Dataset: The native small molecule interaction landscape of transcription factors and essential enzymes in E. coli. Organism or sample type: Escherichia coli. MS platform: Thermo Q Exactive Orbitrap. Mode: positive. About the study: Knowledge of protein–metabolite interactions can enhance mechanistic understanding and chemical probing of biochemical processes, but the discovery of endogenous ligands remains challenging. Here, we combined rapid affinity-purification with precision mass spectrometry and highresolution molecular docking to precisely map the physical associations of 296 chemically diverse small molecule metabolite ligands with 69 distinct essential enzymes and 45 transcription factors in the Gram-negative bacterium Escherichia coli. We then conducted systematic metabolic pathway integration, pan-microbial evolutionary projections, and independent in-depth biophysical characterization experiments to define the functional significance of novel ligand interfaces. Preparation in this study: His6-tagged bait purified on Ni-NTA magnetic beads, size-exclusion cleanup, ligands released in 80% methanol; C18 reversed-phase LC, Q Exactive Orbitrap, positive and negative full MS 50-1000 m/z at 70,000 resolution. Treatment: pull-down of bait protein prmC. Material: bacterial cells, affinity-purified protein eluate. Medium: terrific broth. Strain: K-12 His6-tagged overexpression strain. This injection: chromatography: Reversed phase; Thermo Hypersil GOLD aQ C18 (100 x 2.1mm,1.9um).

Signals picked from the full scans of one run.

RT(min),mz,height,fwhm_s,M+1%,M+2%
1.51,204.251,5.9e4,12,-,-
1.53,162.906,9.1e4,31,-,-
1.53,553.129,5.7e4,12,-,-
1.57,282.044,6.3e4,19,-,-
1.59,727.979,6.8e4,11,-,-
1.59,531.148,5.7e4,21,-,-
1.59,341.996,5.1e4,16,-,-
1.59,117.986,4.2e4,17,-,-
1.62,184.057,3.8e4,14,-,-
1.66,108.081,4.7e4,20,-,-
1.66,118.151,4.2e4,14,-,-
1.66,111.066,3.7e4,20,-,-
1.80,326.858,6.7e4,48,-,-
1.82,440.837,9.1e4,17,-,-
1.82,185.888,2.9e4,6,-,-
1.84,204.251,5.6e4,18,-,-
1.84,327.855,5.0e4,11,-,-
1.84,159.149,4.2e4,8,-,-
1.87,186.917,7.4e4,29,-,-
1.87,268.901,6.0e4,20,-,-
1.87,260.885,5.9e4,66,-,-
1.87,648.820,5.8e4,9,-,-
1.87,480.855,5.3e4,26,-,-
1.87,286.865,4.1e4,11,-,-
1.89,564.837,5.0e4,19,-,-
1.89,608.775,3.7e4,10,-,-
1.91,252.888,9.1e4,23,-,-
1.91,407.998,7.8e4,22,-,-
1.91,430.006,7.1e4,24,-,-
1.91,502.837,7.1e4,18,-,-
1.91,579.933,5.9e4,23,-,-
1.91,652.765,4.1e4,18,-,-
1.91,669.923,3.3e4,9,-,-
1.91,222.889,3.3e4,9,-,-
1.93,502.811,9.0e4,20,-,-
1.93,436.839,4.9e4,32,-,-
1.93,132.138,4.1e4,8,-,-
1.93,630.783,3.6e4,15,-,-
1.93,358.852,3.1e4,11,-,-
1.95,292.882,8.9e4,26,-,-
1.95,396.873,7.7e4,19,-,-
1.95,222.962,5.2e4,40,-,-
1.95,674.746,5.1e4,18,-,-
1.95,619.926,5.0e4,17,-,-
1.95,180.903,4.9e4,27,-,-
1.95,242.877,4.1e4,22,-,-
1.97,451.988,6.7e4,26,-,-
1.97,546.801,5.1e4,20,-,-
1.97,524.819,5.0e4,20,-,-
1.97,132.157,3.5e4,14,-,-
1.97,513.962,3.5e4,18,-,-
1.97,200.862,2.8e4,17,-,-
1.99,162.899,7.1e4,23,-,-
1.99,118.259,3.4e4,22,-,-
2.01,262.042,9.0e4,31,-,-
2.01,542.856,6.0e4,22,-,-
2.04,203.243,7.2e4,33,-,-
2.04,584.756,5.3e4,14,-,-
2.06,240.854,2.7e4,10,-,-
2.08,330.875,6.6e4,32,-,-
2.08,478.792,5.8e4,20,-,-
2.10,302.228,4.4e4,15,-,-
2.14,412.821,7.7e4,31,-,-
2.14,202.216,5.2e4,24,-,-
2.14,140.083,5.1e4,22,-,-
2.14,224.257,3.6e4,34,-,-
2.14,116.107,3.1e4,6,-,-
2.19,473.969,6.8e4,51,-,-
2.19,242.028,6.4e4,68,-,-
2.21,476.006,4.1e4,14,-,-
2.27,235.143,7.9e4,21,-,-
2.27,261.883,5.2e4,9,-,-
2.27,105.131,2.9e4,6,-,-
2.29,155.920,9.3e4,61,-,-
2.29,156.917,3.1e4,8,-,-
2.31,221.891,7.6e4,73,-,-
2.31,303.103,4.3e4,9,-,-
2.31,266.896,3.3e4,12,-,-
2.38,290.853,3.9e4,14,-,-
2.40,216.050,9.2e4,49,-,-
2.40,279.084,7.3e4,64,-,-
2.44,116.107,2.9e4,15,-,-
2.46,364.189,8.4e4,28,-,-
2.46,322.171,5.7e4,38,-,-
2.46,137.115,4.5e4,8,-,-
2.46,508.845,3.7e4,10,-,-
2.48,117.959,4.3e4,64,-,-
2.51,154.922,8.1e4,42,-,-
2.51,430.006,4.8e4,9,-,-
2.51,156.917,2.9e4,9,-,-
2.53,261.073,7.4e4,49,-,-
2.53,220.894,6.6e4,22,-,-
2.53,217.084,3.4e4,10,-,-
2.55,298.017,7.0e4,77,-,-
2.55,176.057,5.4e4,22,-,-
2.55,200.980,5.1e4,47,-,-
2.55,261.883,4.1e4,13,-,-
2.55,117.986,2.8e4,28,-,-
2.57,222.086,4.9e4,51,-,-
2.57,1391.371,4.3e4,9,-,-
